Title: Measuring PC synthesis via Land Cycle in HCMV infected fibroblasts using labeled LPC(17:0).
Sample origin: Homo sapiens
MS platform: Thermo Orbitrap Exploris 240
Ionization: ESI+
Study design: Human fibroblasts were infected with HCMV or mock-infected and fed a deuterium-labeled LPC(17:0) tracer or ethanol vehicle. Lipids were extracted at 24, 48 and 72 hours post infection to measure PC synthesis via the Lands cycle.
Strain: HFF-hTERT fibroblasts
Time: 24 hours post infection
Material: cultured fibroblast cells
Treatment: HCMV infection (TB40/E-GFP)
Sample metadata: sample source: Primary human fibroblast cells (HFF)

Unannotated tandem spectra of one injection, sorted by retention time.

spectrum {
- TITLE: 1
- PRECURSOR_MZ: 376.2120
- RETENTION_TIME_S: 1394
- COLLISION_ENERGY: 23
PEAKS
226.9063(100%)
326.9420(97%)
75.0510(93%)
88.9947(85%)
}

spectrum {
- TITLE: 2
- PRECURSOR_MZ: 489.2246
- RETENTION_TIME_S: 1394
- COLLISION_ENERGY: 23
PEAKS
489.2260(100%)
279.0869(7%)
149.9327(7%)
154.1365(7%)
279.0677(6%)
263.2572(6%)
}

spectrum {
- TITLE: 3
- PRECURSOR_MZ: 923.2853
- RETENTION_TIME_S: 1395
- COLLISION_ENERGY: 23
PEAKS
923.2877(100%)
107.9664(39%)
600.0659(35%)
125.9280(29%)
97.9201(29%)
430.7632(27%)
129.9293(27%)
189.1185(24%)
}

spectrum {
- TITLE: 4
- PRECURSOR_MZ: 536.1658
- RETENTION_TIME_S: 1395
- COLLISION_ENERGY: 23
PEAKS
299.0626(100%)
503.1059(29%)
479.2606(25%)
281.0510(21%)
292.7839(21%)
}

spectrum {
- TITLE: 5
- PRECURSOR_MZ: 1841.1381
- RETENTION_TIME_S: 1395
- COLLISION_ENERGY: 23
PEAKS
177.2336(100%)
202.9760(93%)
803.7103(88%)
}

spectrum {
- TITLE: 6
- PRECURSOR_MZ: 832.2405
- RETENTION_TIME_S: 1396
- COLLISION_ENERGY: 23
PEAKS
355.0705(100%)
299.0612(41%)
429.0892(15%)
239.0950(14%)
221.0849(14%)
281.0519(13%)
415.0366(13%)
202.0887(12%)
225.0443(10%)
520.4662(8%)
}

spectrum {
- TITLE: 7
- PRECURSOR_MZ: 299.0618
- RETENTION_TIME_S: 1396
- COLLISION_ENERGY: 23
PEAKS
299.0616(100%)
214.1358(53%)
}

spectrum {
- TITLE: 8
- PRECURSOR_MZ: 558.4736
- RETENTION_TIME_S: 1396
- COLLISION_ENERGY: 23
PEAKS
72.0278(100%)
216.8918(85%)
98.1119(84%)
135.9329(82%)
467.8405(81%)
411.7902(77%)
440.4572(76%)
116.1247(75%)
177.1363(70%)
}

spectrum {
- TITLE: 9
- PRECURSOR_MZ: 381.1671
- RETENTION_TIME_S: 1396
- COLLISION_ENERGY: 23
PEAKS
263.8125(100%)
342.9281(97%)
190.2349(93%)
95.1127(91%)
}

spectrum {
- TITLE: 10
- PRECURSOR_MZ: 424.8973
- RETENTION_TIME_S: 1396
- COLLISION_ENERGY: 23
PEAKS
77.9993(100%)
86.0820(96%)
65.8821(95%)
65.0394(94%)
356.8503(94%)
357.0707(93%)
350.0295(87%)
315.7458(87%)
269.9819(86%)
}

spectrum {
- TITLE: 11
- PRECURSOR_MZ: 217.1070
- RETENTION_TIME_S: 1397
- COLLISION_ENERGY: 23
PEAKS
217.1081(100%)
155.0703(39%)
58.0107(18%)
49.0112(18%)
68.0684(17%)
174.1306(17%)
111.0442(16%)
51.0655(16%)
}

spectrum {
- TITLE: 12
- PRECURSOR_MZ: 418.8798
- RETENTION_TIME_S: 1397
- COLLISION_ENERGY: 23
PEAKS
282.9050(100%)
303.2486(69%)
169.9823(67%)
144.9922(62%)
85.1197(56%)
}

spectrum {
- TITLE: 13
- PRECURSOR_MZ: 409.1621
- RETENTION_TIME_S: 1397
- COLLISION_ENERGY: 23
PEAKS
409.1620(100%)
141.1558(28%)
73.9248(26%)
332.7101(25%)
}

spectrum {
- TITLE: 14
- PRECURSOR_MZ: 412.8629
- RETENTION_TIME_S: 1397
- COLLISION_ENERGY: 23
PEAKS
282.9048(100%)
324.2262(63%)
}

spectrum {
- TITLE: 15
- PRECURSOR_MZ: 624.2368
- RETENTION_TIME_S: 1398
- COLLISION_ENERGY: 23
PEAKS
123.1473(100%)
115.8957(96%)
221.0854(84%)
169.1915(79%)
359.1810(78%)
404.3129(72%)
73.1070(71%)
}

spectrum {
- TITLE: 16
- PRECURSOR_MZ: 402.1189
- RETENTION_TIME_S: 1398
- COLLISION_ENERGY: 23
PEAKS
213.0101(100%)
315.1894(99%)
122.9695(90%)
133.9189(87%)
135.0593(80%)
}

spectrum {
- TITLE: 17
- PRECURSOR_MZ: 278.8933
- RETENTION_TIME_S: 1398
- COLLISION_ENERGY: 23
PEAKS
275.0793(100%)
52.9928(96%)
61.9119(94%)
80.9473(93%)
116.0683(86%)
86.0303(85%)
}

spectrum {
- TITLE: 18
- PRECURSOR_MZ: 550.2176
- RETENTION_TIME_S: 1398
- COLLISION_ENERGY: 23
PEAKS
126.0675(100%)
221.8397(90%)
279.0280(89%)
63.8988(87%)
70.0411(75%)
}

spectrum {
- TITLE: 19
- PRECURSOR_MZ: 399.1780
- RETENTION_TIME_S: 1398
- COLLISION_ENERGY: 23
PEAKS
399.1776(100%)
359.9412(3%)
269.9542(2%)
108.8596(2%)
124.0024(2%)
}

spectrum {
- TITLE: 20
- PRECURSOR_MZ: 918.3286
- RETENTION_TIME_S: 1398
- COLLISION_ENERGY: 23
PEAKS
347.3895(100%)
484.3672(98%)
636.4391(92%)
190.8093(88%)
844.4448(85%)
345.6949(84%)
621.2572(82%)
}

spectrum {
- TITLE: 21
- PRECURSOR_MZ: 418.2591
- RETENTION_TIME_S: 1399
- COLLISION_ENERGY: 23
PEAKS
282.9059(100%)
340.0558(82%)
345.3289(70%)
199.7977(69%)
91.1225(68%)
}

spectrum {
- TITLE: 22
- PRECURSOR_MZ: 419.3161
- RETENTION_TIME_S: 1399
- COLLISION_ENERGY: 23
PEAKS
76.9009(100%)
174.8002(99%)
248.1309(87%)
87.1071(87%)
120.8330(87%)
113.8910(86%)
90.9941(84%)
127.9816(81%)
}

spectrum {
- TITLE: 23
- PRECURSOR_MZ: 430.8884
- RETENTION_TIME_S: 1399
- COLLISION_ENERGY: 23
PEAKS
361.0274(100%)
315.6902(89%)
360.0282(82%)
359.0297(76%)
124.9711(74%)
405.3403(73%)
149.0000(73%)
54.9545(68%)
}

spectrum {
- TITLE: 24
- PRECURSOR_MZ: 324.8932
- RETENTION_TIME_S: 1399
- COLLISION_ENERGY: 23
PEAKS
202.0656(100%)
86.9202(49%)
79.0252(48%)
54.0774(46%)
}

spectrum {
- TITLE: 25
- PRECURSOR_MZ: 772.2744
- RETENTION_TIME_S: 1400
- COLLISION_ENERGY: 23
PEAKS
203.0855(100%)
221.0850(32%)
205.1376(24%)
570.0906(24%)
93.0115(23%)
639.2092(23%)
}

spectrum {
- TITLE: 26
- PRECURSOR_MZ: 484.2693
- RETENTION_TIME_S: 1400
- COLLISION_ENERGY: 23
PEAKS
484.2738(100%)
423.3436(61%)
414.3119(53%)
144.8885(51%)
62.0122(48%)
}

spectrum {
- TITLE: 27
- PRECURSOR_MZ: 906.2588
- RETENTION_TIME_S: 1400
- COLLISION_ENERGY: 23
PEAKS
355.0701(100%)
429.0894(71%)
219.1780(46%)
206.8220(46%)
722.8541(44%)
}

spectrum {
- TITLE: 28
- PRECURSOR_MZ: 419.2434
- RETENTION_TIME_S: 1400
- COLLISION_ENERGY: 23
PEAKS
94.6817(100%)
137.9023(91%)
132.4619(90%)
244.0963(90%)
129.5346(87%)
87.4104(86%)
55.0480(86%)
56.1912(86%)
101.5021(83%)
71.3689(78%)
}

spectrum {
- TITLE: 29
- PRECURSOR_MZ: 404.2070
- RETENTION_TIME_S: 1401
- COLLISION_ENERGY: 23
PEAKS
360.9402(100%)
71.1373(94%)
393.5009(88%)
78.4914(85%)
77.4429(85%)
401.2614(83%)
164.3883(83%)
196.4508(83%)
69.8358(82%)
129.0960(78%)
}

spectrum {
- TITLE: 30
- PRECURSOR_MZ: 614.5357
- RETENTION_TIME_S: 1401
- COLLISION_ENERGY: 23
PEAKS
357.0686(100%)
435.3032(55%)
84.9829(53%)
108.1364(51%)
124.0616(49%)
207.1243(49%)
373.8238(48%)
266.0880(46%)
133.9904(45%)
124.0556(44%)
}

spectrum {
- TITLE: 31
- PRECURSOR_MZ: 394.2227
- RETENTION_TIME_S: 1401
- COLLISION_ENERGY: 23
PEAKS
321.6952(100%)
114.6028(94%)
68.6829(92%)
64.8013(88%)
308.7671(79%)
}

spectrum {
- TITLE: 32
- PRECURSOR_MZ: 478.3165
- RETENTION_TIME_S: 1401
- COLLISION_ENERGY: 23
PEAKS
67.9951(100%)
411.8556(100%)
77.9453(94%)
328.2703(93%)
370.1838(89%)
262.3001(87%)
226.9205(87%)
55.8950(84%)
}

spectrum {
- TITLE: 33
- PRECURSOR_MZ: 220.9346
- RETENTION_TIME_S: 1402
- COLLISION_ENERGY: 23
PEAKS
90.9766(100%)
133.1275(20%)
76.0978(18%)
107.9895(18%)
72.9819(17%)
100.9982(17%)
87.9612(17%)
}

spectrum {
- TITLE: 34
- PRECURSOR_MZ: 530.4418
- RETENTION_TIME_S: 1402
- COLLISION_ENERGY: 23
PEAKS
210.0128(100%)
253.7326(89%)
86.9649(83%)
191.0569(82%)
}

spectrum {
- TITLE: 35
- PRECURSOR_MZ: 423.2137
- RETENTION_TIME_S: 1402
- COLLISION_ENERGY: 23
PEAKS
423.2141(100%)
259.1547(8%)
354.9438(8%)
211.7537(8%)
300.9702(8%)
386.8549(8%)
}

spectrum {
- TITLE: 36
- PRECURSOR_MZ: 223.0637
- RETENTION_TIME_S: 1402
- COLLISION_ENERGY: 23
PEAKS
223.0640(100%)
91.2866(20%)
124.9005(18%)
165.7458(18%)
118.8581(15%)
61.4288(15%)
66.8267(15%)
}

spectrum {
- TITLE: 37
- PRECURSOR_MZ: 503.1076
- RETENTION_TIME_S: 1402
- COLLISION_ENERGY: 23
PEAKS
299.0619(100%)
415.0361(72%)
281.0508(40%)
419.9222(28%)
149.0459(27%)
468.7857(23%)
58.9537(23%)
66.0008(23%)
}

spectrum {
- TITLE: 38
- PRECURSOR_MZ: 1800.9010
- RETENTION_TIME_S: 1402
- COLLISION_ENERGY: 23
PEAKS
464.5469(100%)
1232.8596(95%)
1704.4707(91%)
1256.6882(87%)
155.0154(84%)
214.1673(80%)
825.2118(72%)
}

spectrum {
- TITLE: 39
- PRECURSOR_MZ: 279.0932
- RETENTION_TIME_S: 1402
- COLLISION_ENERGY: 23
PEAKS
279.0934(100%)
}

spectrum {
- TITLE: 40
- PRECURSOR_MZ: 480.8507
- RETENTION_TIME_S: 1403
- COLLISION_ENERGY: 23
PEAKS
468.2374(100%)
385.2975(94%)
377.9995(92%)
414.7968(88%)
59.0893(88%)
199.1852(87%)
71.0513(87%)
321.2327(83%)
104.0624(78%)
}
